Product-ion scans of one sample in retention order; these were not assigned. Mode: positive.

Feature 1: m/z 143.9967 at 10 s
peak_mz | Abundance %
78.9973 | 3
84.9598 | 100
97.0075 | 13
102.0131 | 5
102.9701 | 13
120.0235 | 38
121.9662 | 5
122.0191 | 46

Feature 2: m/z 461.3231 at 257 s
peak_mz | Abundance %
54.0642 | 2
389.2503 | 17
461.3244 | 100

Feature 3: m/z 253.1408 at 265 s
peak_mz | Abundance %
59.9225 | 3
104.0294 | 3
183.1161 | 3
196.8772 | 3
253.1407 | 100

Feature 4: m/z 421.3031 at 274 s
peak_mz | Abundance %
180.7935 | 1
315.1665 | 16
345.3948 | 1
372.0596 | 1
421.3028 | 100

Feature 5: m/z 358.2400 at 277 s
peak_mz | Abundance %
74.9709 | 5
81.0288 | 6
116.0128 | 6
133.1008 | 6
161.1324 | 7
341.0759 | 6
358.2436 | 100

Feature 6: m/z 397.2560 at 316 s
peak_mz | Abundance %
72.0871 | 6
105.0696 | 6
107.0861 | 8
118.8564 | 6
272.1268 | 8
286.9074 | 8
289.9569 | 7
397.2550 | 100

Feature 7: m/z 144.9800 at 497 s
peak_mz | Abundance %
62.9294 | 20
103.9555 | 13
121.9660 | 100
144.9821 | 3

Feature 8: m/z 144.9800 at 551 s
peak_mz | Abundance %
62.9294 | 20
103.9555 | 12
121.9661 | 100
144.9822 | 3

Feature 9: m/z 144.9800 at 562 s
peak_mz | Abundance %
62.9295 | 20
103.9555 | 13
121.9661 | 100
144.9825 | 4

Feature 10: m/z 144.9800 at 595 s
peak_mz | Abundance %
62.9294 | 20
103.9555 | 13
120.9646 | 3
121.9660 | 100
144.9818 | 4

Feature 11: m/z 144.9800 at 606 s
peak_mz | Abundance %
62.9294 | 19
103.9555 | 13
120.9649 | 2
121.9661 | 100
144.9821 | 5

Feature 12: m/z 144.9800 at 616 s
peak_mz | Abundance %
62.9294 | 18
103.9554 | 11
120.9646 | 2
121.9661 | 100
144.9821 | 6

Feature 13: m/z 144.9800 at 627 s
peak_mz | Abundance %
62.9294 | 19
103.9556 | 10
121.9661 | 100
144.9822 | 5

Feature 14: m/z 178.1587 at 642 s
peak_mz | Abundance %
174.9209 | 3
178.1586 | 100

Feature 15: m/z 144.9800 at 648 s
peak_mz | Abundance %
62.9294 | 17
103.9555 | 10
121.9660 | 100
144.9820 | 4

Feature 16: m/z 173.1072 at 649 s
peak_mz | Abundance %
100.0486 | 2
173.1070 | 100

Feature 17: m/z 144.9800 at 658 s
peak_mz | Abundance %
62.9294 | 20
103.9554 | 14
121.9660 | 100
144.9818 | 4

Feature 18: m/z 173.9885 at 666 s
peak_mz | Abundance %
117.9690 | 100
134.9392 | 90
164.9394 | 100

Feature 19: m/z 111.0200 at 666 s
peak_mz | Abundance %
69.0450 | 89
70.0654 | 100
74.9301 | 60
88.0040 | 79

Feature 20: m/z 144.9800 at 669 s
peak_mz | Abundance %
62.9294 | 19
103.9554 | 13
121.9660 | 100
144.9820 | 5

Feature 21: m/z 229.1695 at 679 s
peak_mz | Abundance %
52.0585 | 4
63.0706 | 5
124.9026 | 4
180.8746 | 5
229.1696 | 100

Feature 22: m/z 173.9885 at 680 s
peak_mz | Abundance %
132.0804 | 100

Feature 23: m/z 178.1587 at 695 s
peak_mz | Abundance %
177.1377 | 5
178.0975 | 9
178.1223 | 16
178.1587 | 100

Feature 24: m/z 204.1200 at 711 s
peak_mz | Abundance %
72.9373 | 7
112.9666 | 14
113.9636 | 100
130.9772 | 4
131.9741 | 35
154.9900 | 7

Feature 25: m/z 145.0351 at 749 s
peak_mz | Abundance %
60.9868 | 2
78.9971 | 3
84.9597 | 11
97.0076 | 6
102.9702 | 2
104.0085 | 3
121.9659 | 11
122.0190 | 100
126.9553 | 4
145.0353 | 3

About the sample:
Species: Rattus
Instrument: Q Exactive
Preparation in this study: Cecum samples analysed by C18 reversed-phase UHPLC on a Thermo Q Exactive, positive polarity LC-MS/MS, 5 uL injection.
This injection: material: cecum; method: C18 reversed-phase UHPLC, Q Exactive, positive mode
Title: SEED - Rat Cecum
